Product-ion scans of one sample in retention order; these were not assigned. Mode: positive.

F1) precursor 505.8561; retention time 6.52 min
Mass,rel. int.
436.210,51
452.194,19
454.170,32
468.152,22
470.180,42
472.165,61
486.145,79
487.176,32
488.141,100
489.095,21

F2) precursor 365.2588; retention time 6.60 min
Mass,rel. int.
305.049,21
333.023,100
334.016,23
346.995,8

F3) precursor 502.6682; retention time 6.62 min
Mass,rel. int.
434.176,31
436.180,27
452.181,77
453.157,24
470.178,100
471.187,37
472.179,23
484.173,82
485.147,27
486.132,52

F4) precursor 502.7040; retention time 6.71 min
Mass,rel. int.
434.217,30
436.208,35
452.171,73
466.188,39
468.146,41
470.154,84
472.155,27
484.149,100
485.148,37
486.169,69

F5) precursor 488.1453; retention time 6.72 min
Mass,rel. int.
434.190,20
436.208,16
450.164,23
452.162,46
453.160,12
454.155,22
468.147,96
469.172,26
470.153,100
471.126,26

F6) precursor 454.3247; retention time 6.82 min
Mass,rel. int.
390.204,8
392.191,5
400.133,7
408.156,6
410.222,6
418.192,39
419.171,13
436.168,100
437.181,27
438.167,7

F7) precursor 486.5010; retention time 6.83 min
Mass,rel. int.
434.233,6
436.153,12
438.165,5
450.198,19
452.163,19
454.169,14
467.160,9
468.139,100
469.115,31
470.147,24

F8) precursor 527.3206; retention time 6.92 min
Mass,rel. int.
355.083,32
367.168,23
441.243,15
457.240,89
458.223,20
496.125,18
508.118,25
509.290,100
510.222,39
511.210,30

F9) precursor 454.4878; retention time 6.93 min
Mass,rel. int.
239.152,11
267.180,8
400.157,10
402.176,15
418.191,24
419.196,8
420.194,47
436.178,81
437.215,18
438.177,100

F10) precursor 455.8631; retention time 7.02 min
Mass,rel. int.
172.053,6
249.086,4
267.146,8
402.173,9
420.181,41
421.209,13
436.198,12
437.177,4
438.200,100
439.186,21

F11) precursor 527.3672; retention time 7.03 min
Mass,rel. int.
457.193,15
478.152,22
491.112,12
494.086,13
496.177,100
497.185,32
508.128,43
509.116,41
510.153,56
511.029,16

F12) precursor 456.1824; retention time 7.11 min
Mass,rel. int.
239.106,8
267.166,15
402.186,11
418.214,7
420.186,43
421.223,13
436.184,27
437.188,10
438.202,100
439.186,33

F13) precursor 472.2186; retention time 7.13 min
Mass,rel. int.
267.165,42
299.133,18
418.187,16
436.167,63
437.179,21
438.199,18
452.171,41
453.154,18
454.161,100
455.180,30

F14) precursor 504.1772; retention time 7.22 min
Mass,rel. int.
436.188,37
452.186,25
454.156,29
466.136,21
468.126,39
470.138,43
472.170,54
484.157,75
486.122,100
487.143,28

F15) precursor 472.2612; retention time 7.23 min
Mass,rel. int.
418.177,17
420.209,22
434.134,31
436.162,69
438.205,56
452.175,98
453.194,34
454.153,100
455.162,29
456.219,32

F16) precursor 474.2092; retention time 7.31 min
Mass,rel. int.
225.150,6
420.218,32
421.212,12
438.209,100
439.185,23
454.250,7
456.161,75
457.187,15

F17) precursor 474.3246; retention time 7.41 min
Mass,rel. int.
420.212,19
421.260,6
422.208,5
438.211,70
439.193,25
440.198,22
455.247,7
456.183,100
457.187,21

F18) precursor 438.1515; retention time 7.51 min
Mass,rel. int.
172.047,11
239.123,12
267.140,12
400.176,7
402.161,26
403.214,9
418.169,35
419.204,13
420.176,100
421.179,20

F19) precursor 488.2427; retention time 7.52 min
Mass,rel. int.
418.210,24
436.156,24
450.170,29
452.161,38
454.201,53
456.171,23
468.156,89
469.155,49
470.180,100
471.123,21

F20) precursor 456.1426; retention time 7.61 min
Mass,rel. int.
215.997,6
225.149,6
267.148,7
402.167,12
403.179,6
420.214,53
421.228,16
436.160,25
438.197,100
439.191,19

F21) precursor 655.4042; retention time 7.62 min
Mass,rel. int.
523.200,12
537.208,7
582.185,18
583.198,10
595.229,18
596.179,100
597.173,48
598.179,7
637.206,40
638.193,14

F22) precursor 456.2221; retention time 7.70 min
Mass,rel. int.
172.045,5
267.130,5
418.226,5
420.170,27
421.180,8
436.204,16
437.235,8
438.184,100
439.200,26
440.194,5

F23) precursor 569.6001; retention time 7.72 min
Mass,rel. int.
353.129,13
509.268,100
510.263,33

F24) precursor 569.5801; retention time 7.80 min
Mass,rel. int.
353.162,14
509.271,100
510.260,32
511.287,8
523.119,4
525.093,6
527.042,5
536.103,4
538.115,6
552.171,6

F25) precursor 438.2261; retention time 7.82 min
Mass,rel. int.
172.053,10
225.130,18
239.166,13
241.197,10
267.148,17
402.167,26
418.148,20
419.187,10
420.186,100
421.194,24

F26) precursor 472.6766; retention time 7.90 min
Mass,rel. int.
239.180,12
390.156,6
402.193,12
418.180,11
420.206,43
436.225,20
438.196,100
454.186,31
455.192,11
456.210,37

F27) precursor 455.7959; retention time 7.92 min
Mass,rel. int.
239.123,5
402.174,5
418.195,8
420.199,18
421.176,6
436.204,39
437.229,11
438.174,100
439.145,22

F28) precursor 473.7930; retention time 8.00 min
Mass,rel. int.
390.179,18
418.205,46
420.204,28
436.222,65
437.209,23
438.199,100
439.226,30
454.188,59
455.162,17
456.212,68

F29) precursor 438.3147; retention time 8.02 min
Mass,rel. int.
154.000,7
172.024,14
225.124,9
239.158,13
267.105,7
402.173,28
403.157,10
419.171,12
420.176,100
421.183,28

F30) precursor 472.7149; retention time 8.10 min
Mass,rel. int.
418.201,6
420.209,15
436.222,12
437.211,4
438.211,48
454.215,32
455.223,8
456.200,100

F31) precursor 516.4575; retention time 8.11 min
Mass,rel. int.
213.979,31
253.994,100
368.110,63
386.115,65
484.134,70
485.128,26
486.155,27
497.134,24
498.174,72
500.163,25

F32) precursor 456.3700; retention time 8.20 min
Mass,rel. int.
172.038,9
267.150,10
269.189,8
404.212,8
420.191,12
422.209,100
436.199,14
438.206,45
439.220,12
440.220,88

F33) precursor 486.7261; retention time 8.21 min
Mass,rel. int.
245.097,79
420.160,32
436.166,37
438.194,100
452.181,57
454.146,65
456.155,50
468.169,87
469.169,30
470.154,81

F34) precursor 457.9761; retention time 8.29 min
Mass,rel. int.
269.143,4
420.242,4
422.238,52
423.222,19
438.267,11
440.224,100
441.182,25

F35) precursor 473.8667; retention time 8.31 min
Mass,rel. int.
420.179,4
436.181,15
438.235,20
439.157,9
454.254,18
455.225,6
456.204,100
457.210,19

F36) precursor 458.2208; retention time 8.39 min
Mass,rel. int.
269.139,4
422.204,56
423.188,15
438.215,10
439.233,7
440.237,100
441.216,28

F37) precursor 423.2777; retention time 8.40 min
Mass,rel. int.
250.992,30
295.068,45
351.099,38
369.111,41
370.097,34
378.091,46
387.116,32
404.190,100
406.153,38
414.938,30

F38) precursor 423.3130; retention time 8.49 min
Mass,rel. int.
165.940,14
249.154,15
251.149,44
277.022,15
293.055,13
295.138,20
351.207,18
386.285,14
403.154,14
404.174,100

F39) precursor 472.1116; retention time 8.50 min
Mass,rel. int.
283.129,18
418.172,35
434.157,16
436.178,90
437.159,25
438.180,41
452.168,53
453.184,15
454.164,100
455.163,30

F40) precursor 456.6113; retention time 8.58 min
Mass,rel. int.
172.040,7
267.182,5
402.174,7
420.210,28
421.203,9
422.193,21
437.195,5
438.211,100
439.186,30
440.159,41

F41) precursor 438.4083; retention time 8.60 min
Mass,rel. int.
172.009,10
225.135,13
241.146,11
267.139,13
336.126,11
402.180,22
403.170,12
420.175,100
421.176,28
422.197,21

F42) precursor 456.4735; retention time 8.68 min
Mass,rel. int.
402.206,5
420.209,23
421.188,6
422.165,6
438.195,100
439.173,27
440.222,15

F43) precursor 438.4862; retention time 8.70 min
Mass,rel. int.
172.091,7
225.156,8
241.175,12
249.133,6
267.157,12
402.177,21
403.184,8
420.172,100
421.154,29
422.148,18

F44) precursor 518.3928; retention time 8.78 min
Mass,rel. int.
198.008,40
215.968,20
238.044,38
256.032,100
352.097,37
370.108,91
371.149,21
388.114,35
486.109,92
487.106,21

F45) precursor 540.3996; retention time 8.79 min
Mass,rel. int.
237.964,60
277.993,100
285.093,50
286.085,18
392.025,21
410.090,89
411.062,17
442.143,63
508.186,53
509.101,23

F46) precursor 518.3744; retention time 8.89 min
Mass,rel. int.
198.063,29
238.035,48
256.006,100
352.081,45
370.131,90
388.134,23
468.175,20
486.092,100
500.127,53
501.108,23

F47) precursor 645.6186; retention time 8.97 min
Mass,rel. int.
353.195,12
509.276,100
510.269,30
511.281,6

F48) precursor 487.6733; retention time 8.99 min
Mass,rel. int.
420.195,19
436.205,16
438.209,100
439.220,23
452.210,13
454.179,27
456.193,58
468.172,38
469.154,13
470.189,51

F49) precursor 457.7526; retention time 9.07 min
Mass,rel. int.
404.182,5
420.245,9
422.214,58
423.193,21
438.218,37
439.230,11
440.194,100
441.212,22

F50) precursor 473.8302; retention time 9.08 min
Mass,rel. int.
172.022,19
239.150,17
402.201,16
420.153,25
436.199,28
438.185,100
439.145,28
454.141,42
455.215,12
456.178,43

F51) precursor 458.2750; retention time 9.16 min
Mass,rel. int.
422.233,41
423.239,14
438.234,7
440.207,100
441.191,29

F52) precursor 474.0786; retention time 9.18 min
Mass,rel. int.
154.051,8
172.017,15
402.172,12
420.185,21
421.206,7
436.215,7
438.192,100
439.188,29
454.147,10
456.204,21

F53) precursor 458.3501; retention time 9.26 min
Mass,rel. int.
422.197,26
423.200,9
438.297,4
440.206,100
441.172,30

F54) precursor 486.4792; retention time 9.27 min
Mass,rel. int.
352.127,25
370.146,42
420.185,30
438.193,100
450.165,17
454.184,40
456.197,35
468.217,41
469.206,20
470.245,17

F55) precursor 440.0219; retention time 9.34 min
Mass,rel. int.
172.023,5
241.157,4
243.164,4
269.140,13
404.181,8
420.213,8
422.221,100
423.181,25

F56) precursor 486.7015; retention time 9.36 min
Mass,rel. int.
370.170,9
418.185,7
420.205,16
436.186,10
437.178,7
438.213,100
454.174,20
456.209,39
468.171,19
470.152,15

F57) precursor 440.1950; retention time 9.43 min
Mass,rel. int.
171.998,5
243.147,6
269.144,17
404.175,7
420.216,9
421.205,6
422.203,100
423.186,26

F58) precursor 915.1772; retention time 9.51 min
Mass,rel. int.
269.140,7
404.201,6
422.217,45
423.212,4
440.211,100
441.215,11
456.215,11
458.205,83
459.126,10

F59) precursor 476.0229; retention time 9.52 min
Mass,rel. int.
422.188,8
438.233,16
439.230,4
440.209,64
441.212,19
456.194,20
457.249,5
458.197,100
459.195,37
467.147,10

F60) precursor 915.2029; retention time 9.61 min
Mass,rel. int.
422.215,41
423.252,20
438.226,35
440.215,100
441.202,58
454.184,19
455.186,28
456.221,46
458.201,90
459.169,62

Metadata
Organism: Fungi
MS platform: amaZon X
Preparation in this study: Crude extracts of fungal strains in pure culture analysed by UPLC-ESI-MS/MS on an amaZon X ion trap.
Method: UPLC-ESI-MS/MS, amaZon X
Setting: root endosphere isolate
Material: crude extract of pure fungal culture
Study: Metabolomics-based chemotaxonomy of root endophytic fungi - UPLC-ESI-MS/MS dataset
MassIVE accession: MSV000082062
